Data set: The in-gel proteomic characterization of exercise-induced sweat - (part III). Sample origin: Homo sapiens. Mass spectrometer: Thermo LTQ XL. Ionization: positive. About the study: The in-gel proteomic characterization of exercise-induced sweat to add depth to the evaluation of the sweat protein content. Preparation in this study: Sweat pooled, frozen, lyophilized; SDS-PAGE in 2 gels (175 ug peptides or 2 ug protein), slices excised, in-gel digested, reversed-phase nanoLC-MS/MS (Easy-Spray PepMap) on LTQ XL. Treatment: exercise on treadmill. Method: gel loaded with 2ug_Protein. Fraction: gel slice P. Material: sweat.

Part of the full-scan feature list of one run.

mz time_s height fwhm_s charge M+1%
1991.656 579 3.6e4 213 - -
1452.739 579 3.4e4 229 - -
1830.757 579 2.6e4 229 - -
1567.729 579 2.1e4 181 - -
1023.849 579 1.8e4 138 - -
1973.652 579 1.7e4 63 - -
1265.734 579 1.5e4 103 - -
1300.736 579 1.4e4 111 - -
1888.745 579 1.3e4 47 - -
1697.736 587 8.1e4 244 - -
1505.770 587 5.0e4 283 - -
1619.750 587 5.0e4 260 - -
1046.818 587 4.7e4 103 - -
1122.793 587 4.3e4 229 - -
1949.695 587 3.8e4 252 - -
1734.746 587 3.8e4 260 - -
1375.756 587 2.1e4 205 - -
1120.830 587 2.0e4 71 - -
1762.688 587 1.9e4 135 - -
1916.656 587 1.7e4 119 - -
1548.725 595 5.0e4 260 - -
1855.683 595 4.5e4 213 - -
1914.663 595 4.3e4 283 - -
1098.852 595 3.5e4 276 - -
1655.786 595 3.5e4 252 - -
732.897 595 3.2e4 244 - -
1874.667 595 2.9e4 283 - -
1714.763 595 2.7e4 244 - -
1008.800 595 2.4e4 229 - -
1663.718 595 2.4e4 189 - -
1172.801 595 1.7e4 259 - -
1454.725 595 1.5e4 87 - -
1704.684 595 1.3e4 95 - -
1715.746 602 7.7e4 213 - -
1194.833 602 7.7e4 283 - -
1411.759 602 7.1e4 237 1 130
444.932 602 7.0e4 306 - -
1331.802 602 6.5e4 306 - -
1681.713 602 6.3e4 182 - -
1316.770 602 5.7e4 244 - -
1001.865 602 5.4e4 260 - -
1775.726 602 5.2e4 276 - -
1932.671 602 5.1e4 221 1 45
1639.756 602 5.0e4 276 - -
1470.738 602 4.7e4 237 - -
1872.676 602 4.3e4 221 - -
1896.663 602 3.5e4 213 - -
1683.708 602 3.2e4 213 1 82
1481.814 602 3.1e4 283 - -
1144.771 602 2.7e4 102 - -
1853.711 602 2.6e4 244 - -
1159.824 602 2.4e4 276 - -
793.860 602 2.1e4 229 - -
1799.683 602 2.1e4 221 - -
1858.664 602 2.0e4 229 - -
1741.695 602 2.0e4 251 - -
1522.788 602 1.9e4 299 - -
889.868 602 1.3e4 55 - -
714.886 610 6.6e4 252 - -
1141.804 610 6.1e4 244 - -
1889.713 610 5.5e4 237 1 53
1894.669 610 5.1e4 229 - -
984.832 610 4.1e4 229 - -
1296.765 610 4.0e4 229 - -
1951.669 610 4.0e4 221 1 171
774.867 610 3.3e4 252 - -
1104.789 610 3.1e4 119 - -
1175.835 610 2.8e4 198 - -
1626.707 610 2.4e4 213 - -
1564.753 610 2.1e4 159 - -
1700.728 610 2.1e4 143 - -
1394.755 610 2.1e4 198 - -
1988.704 610 1.9e4 102 - -
1645.707 610 1.7e4 306 - -
1214.821 610 1.0e4 55 - -
1218.790 619 8.0e4 237 1 37
1142.798 619 7.2e4 252 1 20
967.832 619 7.0e4 260 - -
1990.653 619 6.9e4 237 - -
1662.715 619 6.3e4 198 - -
1817.684 619 5.4e4 221 1 101
558.925 619 5.3e4 306 - -
1080.817 619 3.9e4 244 - -
1525.762 619 3.7e4 276 - -
1255.809 619 3.1e4 260 - -
1954.655 619 2.9e4 237 - -
1664.710 619 2.7e4 205 - -
1447.788 619 2.6e4 205 - -
1211.849 619 2.4e4 87 - -
1892.710 619 1.9e4 126 - -
754.916 619 1.8e4 182 - -
1318.760 619 1.6e4 55 - -
1943.756 619 1.6e4 165 - -
1994.642 619 1.5e4 143 - -
1396.702 619 1.3e4 48 - -
1722.696 627 4.8e4 229 - -
1740.693 627 4.1e4 229 - -
1717.746 627 3.8e4 205 - -
1336.757 627 3.2e4 205 - -
1354.762 627 3.1e4 237 1 43
1444.807 627 2.4e4 268 - -
1182.796 627 1.8e4 64 - -
1752.768 627 1.5e4 164 - -
1724.676 627 1.4e4 142 - -
1471.744 627 1.4e4 87 - -
484.963 627 1.3e4 86 - -
1856.678 635 7.3e4 205 1 36
1638.762 635 6.1e4 252 - -
1985.700 635 6.0e4 213 1 46
1677.749 635 5.8e4 260 1 43
1563.756 635 5.6e4 245 - -
1566.728 635 5.0e4 197 - -
1794.730 635 3.8e4 229 1 99
1895.673 635 3.2e4 174 - -
1620.760 635 3.0e4 205 - -
1972.657 635 2.9e4 189 - -
1834.711 635 2.7e4 229 1 110
1810.750 635 2.7e4 268 - -
1948.707 635 2.7e4 252 - -
1583.747 635 2.2e4 237 - -
1568.724 635 2.1e4 189 - -
1936.657 635 2.1e4 181 - -
1674.793 635 1.9e4 165 - -
1989.684 635 1.8e4 181 - -
1797.701 635 1.6e4 87 - -
1202.781 635 1.5e4 95 - -
1859.653 635 1.1e4 102 - -
1897.674 635 1.1e4 40 - -
1967.691 643 6.0e4 221 1 57
1392.759 643 5.0e4 205 - -
1661.730 643 3.2e4 291 - -
1800.677 643 2.4e4 221 - -
868.908 643 1.9e4 221 - -
1876.667 643 1.9e4 244 - -
1376.740 643 1.5e4 87 - -
1832.736 643 1.3e4 56 - -
1352.784 643 1.1e4 79 - -
1507.739 650 7.9e4 237 - -
1368.805 650 7.4e4 260 - -
1445.793 650 4.8e4 252 - -
1698.739 650 3.6e4 205 - -
1925.743 650 3.1e4 268 - -
1891.713 650 3.0e4 237 - -
1413.749 650 2.3e4 283 - -
1984.715 650 2.3e4 150 - -
1702.701 650 2.3e4 237 - -
833.881 650 2.2e4 237 - -
1838.677 650 2.0e4 221 - -
1792.747 650 1.7e4 244 - -
1992.652 658 4.9e4 229 1 41
1716.750 658 4.1e4 197 - -
1429.780 658 3.7e4 260 - -
1987.700 658 3.7e4 237 - -
1640.755 658 2.4e4 283 - -
1915.661 658 2.3e4 268 - -
1549.726 658 1.5e4 63 - -
1871.709 666 6.5e4 245 - -
1942.748 666 3.4e4 252 - -
1587.727 666 2.2e4 237 - -
984.873 666 1.9e4 94 - -
1973.662 666 1.6e4 62 - -
776.862 666 1.5e4 118 - -
1023.847 666 1.4e4 110 - -
1924.737 673 7.0e4 252 - -
1828.755 673 6.1e4 229 1 35
1464.788 673 5.4e4 268 - -
1558.801 673 5.2e4 268 - -
1270.835 673 2.9e4 252 - -
1755.724 673 2.7e4 291 1 65
1636.781 673 2.4e4 283 - -
1351.791 673 2.2e4 245 - -
1230.862 673 1.9e4 101 - -
1944.754 673 1.9e4 189 - -
1893.703 673 1.8e4 110 - -
1290.846 673 1.3e4 94 - -
1852.727 673 1.1e4 70 - -
1947.703 681 5.7e4 252 - -
1865.761 681 3.7e4 268 - -
1288.847 681 3.0e4 260 - -
1820.667 681 2.4e4 141 - -
1732.774 681 2.3e4 260 - -
1272.825 681 2.3e4 268 - -
1564.756 681 1.9e4 31 - -
1486.765 681 1.8e4 164 - -
812.870 681 1.6e4 47 - -
1174.857 681 1.1e4 70 - -
1000.882 689 4.0e4 276 - -
1386.828 689 3.3e4 188 - -
1931.684 689 3.0e4 260 - -
1660.734 689 2.3e4 252 - -
1910.716 689 2.3e4 268 1 82
910.815 689 1.7e4 242 - -
1119.831 697 8.1e4 291 - -
1499.825 697 4.1e4 268 1 102
1770.777 697 3.7e4 276 - -
1656.783 697 2.7e4 142 - -
1618.776 697 2.5e4 291 - -
1096.863 697 2.4e4 306 - -
1875.676 697 2.3e4 276 - -
1888.736 697 1.9e4 156 - -
